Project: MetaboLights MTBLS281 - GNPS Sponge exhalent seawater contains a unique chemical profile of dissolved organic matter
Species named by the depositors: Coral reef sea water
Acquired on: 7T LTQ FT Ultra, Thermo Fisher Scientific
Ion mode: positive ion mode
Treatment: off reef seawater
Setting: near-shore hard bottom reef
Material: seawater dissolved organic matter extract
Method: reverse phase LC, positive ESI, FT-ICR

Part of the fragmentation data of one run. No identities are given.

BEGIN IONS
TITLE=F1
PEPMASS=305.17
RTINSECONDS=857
175.026 2
202.961 2
205.156 2
207.149 3
227.132 4
231.024 2
233.095 4
235.055 2
241.105 6
243.154 2
245.072 6
247.031 4
259.033 19
260.162 2
261.017 5
262.188 2
263.117 3
269.099 12
277.080 13
286.240 4
287.110 100
288.161 4
END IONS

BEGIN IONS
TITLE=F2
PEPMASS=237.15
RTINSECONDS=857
147.177 2
148.938 11
159.139 7
163.072 5
164.088 3
173.200 7
175.182 2
177.139 14
178.044 3
178.946 7
181.134 3
191.019 17
193.004 6
194.013 3
195.052 7
201.172 7
209.101 9
219.047 100
220.034 4
222.010 4
END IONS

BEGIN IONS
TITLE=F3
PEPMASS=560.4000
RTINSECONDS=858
402.405 3
433.249 3
480.169 3
482.235 3
496.284 5
497.286 3
499.187 6
500.129 6
501.109 3
506.986 5
514.200 10
515.189 4
516.162 8
517.029 6
524.159 26
525.179 26
529.002 5
532.141 5
533.010 5
541.278 4
542.195 100
543.226 70
END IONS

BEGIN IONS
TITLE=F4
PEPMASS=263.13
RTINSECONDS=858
175.121 3
185.191 2
189.220 2
199.203 3
203.098 9
217.073 18
219.146 10
221.117 7
227.183 5
235.145 7
244.175 2
245.059 100
245.966 3
END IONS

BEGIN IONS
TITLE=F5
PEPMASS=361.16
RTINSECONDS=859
245.141 23
257.103 3
269.166 3
279.113 3
283.265 2
285.042 4
297.052 5
299.172 4
301.114 7
305.107 3
307.194 3
315.142 23
316.170 3
317.120 5
325.163 15
329.069 4
330.824 3
342.181 18
343.086 100
344.180 5
END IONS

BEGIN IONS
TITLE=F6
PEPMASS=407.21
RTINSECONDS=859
267.047 2
278.947 3
325.093 6
326.226 3
333.152 3
343.160 12
344.241 3
345.268 7
347.105 4
349.132 2
353.171 5
361.083 18
362.291 4
363.168 5
365.304 3
371.170 21
375.394 2
377.166 3
379.240 2
388.186 3
389.058 100
390.101 10
END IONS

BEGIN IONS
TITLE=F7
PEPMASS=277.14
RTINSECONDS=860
161.084 2
191.069 2
203.063 3
213.075 3
215.207 3
217.081 4
219.013 5
231.034 16
232.095 4
233.204 5
234.039 2
235.167 10
236.091 2
241.055 8
245.205 3
249.208 5
259.123 100
260.000 3
END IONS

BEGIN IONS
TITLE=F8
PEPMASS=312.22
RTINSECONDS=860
180.091 4
196.971 4
207.198 4
227.986 3
243.171 3
248.152 4
248.971 22
252.106 20
253.155 11
254.205 3
256.288 4
266.070 25
267.111 44
268.108 5
269.043 6
270.167 6
276.174 8
277.154 12
284.211 9
294.136 100
295.014 38
303.242 5
END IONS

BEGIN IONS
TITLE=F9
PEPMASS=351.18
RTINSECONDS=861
205.115 3
222.949 2
259.105 4
277.065 3
287.135 6
289.249 3
291.211 6
297.127 2
305.080 17
306.169 3
307.017 5
314.301 2
315.224 18
319.017 5
323.082 3
332.248 6
333.048 100
334.044 10
END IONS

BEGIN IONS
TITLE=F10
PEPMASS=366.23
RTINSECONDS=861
161.016 4
266.209 3
287.254 8
302.040 5
303.139 5
304.170 3
306.191 6
318.170 3
320.208 13
321.099 36
322.032 5
329.074 5
330.138 12
331.137 12
332.958 2
334.101 10
338.040 7
339.236 3
347.328 11
348.147 100
349.079 69
356.739 3
END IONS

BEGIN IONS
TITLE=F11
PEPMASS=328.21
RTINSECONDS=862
155.072 30
185.865 8
210.184 4
224.133 3
238.149 4
257.163 5
260.148 5
264.182 8
265.161 14
267.003 4
267.942 11
269.014 6
271.148 5
281.917 18
283.078 100
284.091 8
286.132 7
292.273 9
293.082 12
300.197 16
310.120 82
311.024 44
END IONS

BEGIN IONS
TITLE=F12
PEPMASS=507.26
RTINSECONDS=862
360.926 2
379.143 3
409.290 3
415.271 2
425.424 3
429.302 3
430.257 3
435.236 3
443.102 6
445.307 3
447.301 3
453.120 7
461.140 13
462.023 6
463.284 5
471.209 28
472.160 4
477.173 3
488.263 4
489.114 100
490.021 19
495.314 3
END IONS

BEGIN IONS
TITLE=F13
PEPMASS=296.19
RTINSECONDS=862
119.055 3
145.933 5
161.204 3
186.152 3
194.138 4
200.048 3
232.091 3
233.949 3
236.084 100
236.914 6
239.749 4
250.011 29
251.174 15
252.203 5
252.876 3
254.003 6
260.071 6
267.146 3
268.115 14
277.207 7
278.046 95
279.000 47
END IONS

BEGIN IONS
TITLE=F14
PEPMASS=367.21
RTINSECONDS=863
118.993 3
135.068 3
161.072 4
190.224 3
236.150 37
247.219 4
285.274 2
287.118 11
292.189 2
293.083 5
303.084 5
305.106 4
307.060 7
321.148 23
322.130 12
325.119 3
331.073 25
332.283 2
339.134 4
347.928 2
349.062 100
350.050 19
END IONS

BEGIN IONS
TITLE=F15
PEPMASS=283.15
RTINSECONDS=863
206.900 3
219.088 2
221.141 3
223.001 28
225.073 23
237.119 8
239.130 5
241.158 3
247.108 10
255.044 6
265.061 100
266.054 5
END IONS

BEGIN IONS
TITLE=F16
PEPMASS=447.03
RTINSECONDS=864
255.082 3
265.040 3
283.153 7
284.011 2
301.028 15
302.080 24
331.093 3
383.043 18
385.155 2
387.221 4
389.173 5
393.217 4
400.364 4
401.248 8
402.244 4
403.122 4
409.973 3
410.952 25
415.364 2
428.212 44
429.089 100
430.080 4
END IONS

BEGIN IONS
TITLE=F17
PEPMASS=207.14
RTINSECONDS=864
70.962 2
119.049 3
120.992 2
122.900 7
131.113 3
136.990 100
146.996 9
149.029 25
151.069 5
161.006 12
163.084 6
163.994 3
165.069 19
171.123 8
179.057 9
189.099 42
190.011 5
END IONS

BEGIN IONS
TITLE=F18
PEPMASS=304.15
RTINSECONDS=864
203.166 3
204.208 5
229.989 3
231.213 5
231.996 3
244.139 9
246.133 4
247.026 5
257.214 7
258.078 18
259.085 4
260.131 5
261.146 11
261.964 5
268.082 9
271.970 4
273.098 4
275.201 4
276.131 5
285.080 19
286.078 100
286.991 14
END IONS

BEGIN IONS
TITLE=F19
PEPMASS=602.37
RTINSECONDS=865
215.236 15
303.104 3
347.305 6
391.227 7
435.376 5
479.177 4
519.611 2
522.109 2
523.142 3
539.220 3
557.003 4
558.178 5
559.366 5
566.151 8
567.223 100
573.480 2
575.596 3
584.093 33
585.151 66
END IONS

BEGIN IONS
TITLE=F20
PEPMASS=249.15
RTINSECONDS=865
119.027 4
145.062 4
147.053 5
165.089 2
171.108 2
173.053 2
175.034 4
177.020 4
185.078 6
187.117 2
189.074 8
193.059 4
203.021 24
206.981 6
212.954 8
220.971 6
231.060 100
231.967 3
END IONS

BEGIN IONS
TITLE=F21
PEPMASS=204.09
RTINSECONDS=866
126.039 49
137.975 11
144.077 12
148.082 6
158.060 4
159.973 2
161.047 14
162.130 5
162.948 3
167.900 34
176.079 51
186.034 94
187.167 4
189.037 9
204.091 100
END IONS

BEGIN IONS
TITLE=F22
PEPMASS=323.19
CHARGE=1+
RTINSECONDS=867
177.127 2
231.063 3
235.121 44
241.119 5
245.088 3
249.206 4
259.165 5
263.257 4
277.093 12
278.003 5
281.098 3
287.141 15
290.947 2
295.266 3
305.134 100
306.160 5
END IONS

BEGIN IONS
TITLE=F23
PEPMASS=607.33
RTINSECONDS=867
297.305 5
419.177 27
419.917 7
437.443 6
480.271 8
487.349 4
519.502 10
526.185 5
533.127 4
546.446 4
547.190 4
553.198 4
562.081 5
563.245 9
563.938 4
571.089 17
572.007 5
575.166 7
589.145 100
590.138 12
597.804 4
598.654 4
END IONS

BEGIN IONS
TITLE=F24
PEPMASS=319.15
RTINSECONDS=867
191.124 3
219.163 4
231.191 2
239.229 3
241.206 4
245.169 6
255.098 7
257.129 3
259.037 6
261.008 3
263.064 5
273.065 25
275.160 4
277.092 4
283.097 18
287.085 2
291.210 4
301.063 100
302.106 3
END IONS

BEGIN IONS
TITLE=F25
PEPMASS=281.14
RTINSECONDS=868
168.968 2
200.948 3
207.188 2
212.095 2
217.149 7
219.168 3
220.931 8
222.891 3
234.912 15
236.140 3
237.001 7
239.011 6
245.126 13
248.986 6
253.148 7
263.085 100
264.159 3
END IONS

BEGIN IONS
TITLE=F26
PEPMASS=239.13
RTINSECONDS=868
124.988 3
132.865 2
149.151 2
150.932 3
163.122 2
165.038 3
175.228 2
177.215 3
178.991 12
183.184 5
193.016 10
195.054 2
197.213 6
203.154 5
207.093 3
211.183 8
221.029 100
221.767 3
224.216 3
END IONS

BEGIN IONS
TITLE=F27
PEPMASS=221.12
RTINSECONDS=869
133.036 2
137.005 9
151.039 4
159.150 5
161.129 8
163.116 4
165.001 30
175.077 10
177.199 5
178.947 6
185.053 3
188.974 3
193.082 9
202.154 3
203.050 100
206.079 3
END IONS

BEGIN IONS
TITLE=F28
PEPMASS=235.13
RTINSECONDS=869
146.969 4
149.018 3
150.909 3
161.093 5
163.032 2
171.085 4
173.107 2
175.037 13
177.081 3
179.105 21
189.076 24
189.942 2
191.108 6
193.193 7
199.089 5
207.143 9
217.082 100
END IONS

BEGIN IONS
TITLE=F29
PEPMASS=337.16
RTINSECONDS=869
259.133 3
263.141 2
273.039 5
277.031 5
291.108 14
293.091 3
301.104 12
309.071 5
319.054 100
320.163 5
END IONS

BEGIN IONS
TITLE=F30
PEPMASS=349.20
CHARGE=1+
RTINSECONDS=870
243.048 4
257.029 3
261.018 3
271.247 2
275.175 3
285.104 8
287.091 4
289.025 5
291.143 3
295.189 2
303.139 13
303.886 3
305.189 5
313.095 16
317.163 2
321.152 3
330.267 7
331.160 100
332.033 5
END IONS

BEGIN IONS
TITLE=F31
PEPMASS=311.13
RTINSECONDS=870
165.185 3
182.998 4
187.206 8
217.030 3
223.058 3
233.074 4
237.182 5
247.061 8
249.099 4
251.092 17
253.068 4
255.015 3
265.118 15
266.118 4
267.123 5
269.204 7
275.034 14
279.113 4
281.132 3
283.086 13
293.070 100
293.955 5
END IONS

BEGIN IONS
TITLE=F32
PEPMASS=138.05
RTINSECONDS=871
81.938 4
94.039 9
107.956 6
110.024 81
117.858 5
119.987 100
121.027 57
END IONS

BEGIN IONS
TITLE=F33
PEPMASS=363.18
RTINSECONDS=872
236.038 3
256.970 2
281.147 3
284.918 3
289.098 2
299.103 5
301.128 3
302.139 2
303.105 5
317.111 14
318.160 4
319.118 5
327.117 14
335.217 5
344.187 7
345.066 100
346.123 9
END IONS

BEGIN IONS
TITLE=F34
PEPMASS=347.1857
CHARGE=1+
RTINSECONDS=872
195.130 3
227.021 2
246.946 3
255.174 2
267.228 3
269.084 4
273.073 3
274.030 2
283.149 9
285.141 2
287.110 6
291.125 2
293.203 2
301.140 16
302.009 4
303.251 5
311.091 20
319.108 4
328.409 6
329.142 100
330.095 5
END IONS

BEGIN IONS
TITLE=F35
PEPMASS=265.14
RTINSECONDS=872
159.135 4
161.168 4
165.214 3
173.161 3
177.011 3
187.072 4
191.086 5
195.204 4
201.079 4
203.063 3
205.032 11
207.042 4
209.034 8
219.102 35
220.023 4
221.069 19
222.943 9
229.072 20
233.021 4
236.997 14
247.046 100
248.133 3
END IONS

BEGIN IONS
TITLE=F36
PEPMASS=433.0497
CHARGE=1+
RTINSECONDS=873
145.084 5
171.027 4
183.111 5
243.024 14
244.128 38
269.153 9
287.167 8
288.078 5
345.353 4
351.122 5
369.152 14
371.031 18
373.202 7
379.232 7
386.137 4
387.171 18
388.243 5
389.163 6
396.304 8
397.094 33
414.138 50
415.083 100
END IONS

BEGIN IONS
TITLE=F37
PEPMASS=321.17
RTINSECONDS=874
159.067 2
193.110 2
205.144 2
219.108 2
231.155 3
233.114 3
241.047 2
243.225 4
247.164 4
257.213 6
259.130 2
261.062 12
263.149 2
265.112 4
275.169 14
277.109 4
279.193 3
285.078 15
289.071 3
293.208 3
303.086 100
304.063 4
END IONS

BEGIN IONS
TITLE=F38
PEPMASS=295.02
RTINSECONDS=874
121.144 3
149.115 4
166.990 5
207.098 3
231.066 4
233.251 3
234.055 3
235.111 7
236.897 43
248.120 7
249.061 15
250.130 4
251.040 3
253.058 8
258.170 3
259.196 13
263.173 3
266.127 4
267.184 15
276.161 28
277.039 100
277.988 3
END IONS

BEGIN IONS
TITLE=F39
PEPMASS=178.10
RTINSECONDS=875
54.934 4
67.032 2
80.935 4
82.989 19
97.010 80
99.998 8
106.978 10
123.961 2
124.965 100
135.991 3
142.013 39
150.042 2
159.965 5
END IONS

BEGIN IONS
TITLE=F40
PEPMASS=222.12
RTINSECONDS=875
84.901 5
137.094 6
138.058 20
147.964 4
161.012 2
162.108 3
163.105 5
164.077 6
165.012 35
166.021 54
176.106 7
178.127 6
179.173 2
180.190 7
190.142 2
194.126 9
203.029 8
204.062 100
205.016 7
207.246 3
END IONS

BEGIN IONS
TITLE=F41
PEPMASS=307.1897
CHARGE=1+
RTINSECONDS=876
109.016 6
201.131 3
205.084 3
206.988 4
219.184 3
233.117 5
242.995 4
245.082 3
247.217 7
249.238 6
253.162 2
261.159 15
262.096 4
263.078 5
264.085 3
265.149 3
271.136 11
274.937 3
279.059 5
288.119 7
289.040 100
290.141 6
END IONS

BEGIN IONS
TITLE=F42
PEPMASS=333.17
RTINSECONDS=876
213.056 2
227.009 4
241.106 2
245.121 2
253.222 2
255.222 3
259.188 3
261.054 2
269.202 4
271.109 5
273.179 8
279.175 2
287.114 16
289.224 5
291.276 3
297.165 19
301.140 3
305.130 4
315.117 100
316.148 4
END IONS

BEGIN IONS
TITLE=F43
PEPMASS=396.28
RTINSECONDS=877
260.285 7
268.123 2
271.216 3
278.201 6
288.229 11
306.242 37
308.244 2
324.275 100
333.048 6
350.224 23
351.184 12
352.137 4
360.209 6
361.120 7
368.220 3
378.136 47
379.014 28
END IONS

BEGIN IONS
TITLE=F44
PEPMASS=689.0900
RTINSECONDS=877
317.227 3
329.252 3
349.039 3
423.080 3
519.133 4
617.284 3
626.455 5
627.492 4
634.326 4
635.099 8
651.579 4
652.147 9
652.887 8
653.428 14
655.902 3
669.349 4
670.183 44
671.068 100
672.047 10
679.263 6
679.879 5
680.457 5
END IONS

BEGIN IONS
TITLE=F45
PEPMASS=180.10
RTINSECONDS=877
54.972 3
66.969 3
68.896 8
80.965 6
82.927 19
85.960 3
96.955 74
99.958 9
106.893 13
109.942 3
120.916 2
123.999 6
124.967 100
133.881 3
137.971 7
142.033 38
152.099 5
161.977 27
163.126 6
END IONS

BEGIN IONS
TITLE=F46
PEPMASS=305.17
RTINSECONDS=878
151.022 3
189.162 3
191.107 3
204.963 3
207.244 7
225.054 3
227.108 4
229.219 4
231.046 3
241.172 6
245.215 8
247.096 6
249.114 2
259.059 14
261.191 4
263.033 4
269.082 14
275.160 3
277.097 6
286.197 6
287.070 100
287.990 5
END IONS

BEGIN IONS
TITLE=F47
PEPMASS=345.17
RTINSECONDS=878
216.162 4
217.147 3
218.145 3
228.983 2
271.129 3
281.267 5
283.126 4
285.095 5
299.074 10
301.203 6
309.146 11
312.971 3
317.176 5
327.087 100
328.002 5
END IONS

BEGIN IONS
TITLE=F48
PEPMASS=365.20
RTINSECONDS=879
247.103 2
283.277 3
285.353 2
287.107 4
301.126 8
305.072 6
311.155 3
319.116 20
320.055 6
321.151 7
329.198 18
333.018 2
337.278 3
346.254 5
347.070 100
348.168 10
365.203 2
END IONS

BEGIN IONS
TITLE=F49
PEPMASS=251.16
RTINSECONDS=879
146.985 4
149.124 2
163.036 4
173.053 6
175.129 3
177.151 4
187.095 8
189.087 2
191.038 7
192.062 2
205.017 15
207.126 4
209.126 3
215.019 19
219.100 2
223.087 7
233.121 100
END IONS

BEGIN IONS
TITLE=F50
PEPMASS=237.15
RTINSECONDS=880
109.094 3
133.124 3
147.086 2
149.088 7
150.996 3
153.092 4
159.032 4
163.068 10
173.054 9
177.125 18
178.096 3
179.107 8
181.009 6
191.055 38
193.077 8
195.009 6
201.225 9
204.994 4
209.194 10
219.049 100
220.134 3
222.129 2
END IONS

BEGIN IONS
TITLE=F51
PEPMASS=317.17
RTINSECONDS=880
193.086 2
211.239 2
229.174 3
239.177 3
243.153 3
253.166 6
255.174 3
257.089 10
259.182 2
263.051 3
271.132 20
272.207 2
273.178 7
275.135 2
281.094 9
286.882 3
289.082 10
299.102 100
300.299 4
END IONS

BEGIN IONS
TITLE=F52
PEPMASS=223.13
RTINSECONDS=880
106.965 3
120.971 5
125.011 29
135.131 3
139.037 5
148.988 6
151.013 3
159.101 3
162.988 19
165.066 19
167.073 4
176.997 21
179.127 6
181.092 16
186.983 8
192.019 15
193.043 3
195.067 10
204.177 7
205.060 100
206.167 3
208.150 4
END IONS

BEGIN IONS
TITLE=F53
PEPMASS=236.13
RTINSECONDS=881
136.023 5
151.160 8
152.040 18
162.071 31
163.102 18
165.135 12
166.145 7
174.100 5
176.131 14
178.232 5
179.181 10
180.059 42
190.210 96
191.094 9
192.155 62
193.121 14
194.110 11
200.065 5
205.060 5
208.079 71
218.067 100
219.092 13
END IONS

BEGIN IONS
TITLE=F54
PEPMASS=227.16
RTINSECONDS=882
100.128 4
108.998 3
139.022 3
149.042 2
167.147 6
167.975 8
169.047 17
171.150 3
173.134 5
181.076 19
183.137 5
185.071 12
191.144 6
194.994 6
197.147 2
199.046 16
209.041 100
210.219 4
212.047 2
END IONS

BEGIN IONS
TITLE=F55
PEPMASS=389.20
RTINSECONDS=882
221.132 3
259.041 3
270.218 8
273.063 4
279.097 5
299.046 3
317.368 3
325.187 8
327.207 4
329.084 5
329.730 3
331.227 6
334.957 3
343.159 16
344.235 6
345.203 9
347.047 4
353.136 21
357.032 3
361.077 4
371.122 100
372.269 10
END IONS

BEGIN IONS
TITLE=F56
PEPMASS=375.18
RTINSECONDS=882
155.094 2
247.136 2
287.098 6
293.194 2
297.102 5
311.131 8
313.178 4
315.100 5
328.241 6
329.176 24
330.041 5
331.344 4
333.199 2
339.095 23
342.946 2
346.332 3
347.021 5
356.112 13
357.070 100
358.113 7
END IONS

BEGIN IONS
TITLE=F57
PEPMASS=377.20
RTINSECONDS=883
231.176 2
243.163 2
265.161 3
295.056 4
299.186 2
303.037 4
313.033 8
315.088 3
316.939 5
323.087 2
331.115 16
332.060 4
333.257 5
334.153 2
341.122 14
344.966 2
348.013 2
349.036 6
358.057 10
359.100 100
360.086 10
END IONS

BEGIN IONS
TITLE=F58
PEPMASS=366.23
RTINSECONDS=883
284.287 5
285.169 3
287.106 3
294.881 4
302.121 6
303.051 8
304.301 5
306.905 3
312.086 4
316.258 4
320.216 8
321.029 31
322.126 4
323.115 3
324.170 4
330.222 16
331.016 21
336.248 3
338.151 4
347.237 5
347.993 100
349.072 86
END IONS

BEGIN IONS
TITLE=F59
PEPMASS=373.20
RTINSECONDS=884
244.969 3
263.132 3
281.153 3
285.335 3
295.337 3
299.193 3
301.203 3
309.220 9
311.217 4
313.142 5
327.067 12
328.201 5
329.265 8
330.020 3
331.333 4
336.234 3
337.233 17
338.278 3
345.127 5
354.206 16
355.114 100
356.111 12
END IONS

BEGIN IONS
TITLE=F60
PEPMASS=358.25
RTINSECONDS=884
241.148 3
260.212 5
269.258 3
272.060 3
277.130 5
282.091 6
286.155 5
295.133 8
297.075 3
298.281 7
301.996 5
312.151 12
313.159 25
314.065 10
315.863 5
321.896 4
323.045 9
326.214 4
330.165 7
331.245 4
340.058 100
341.061 42
END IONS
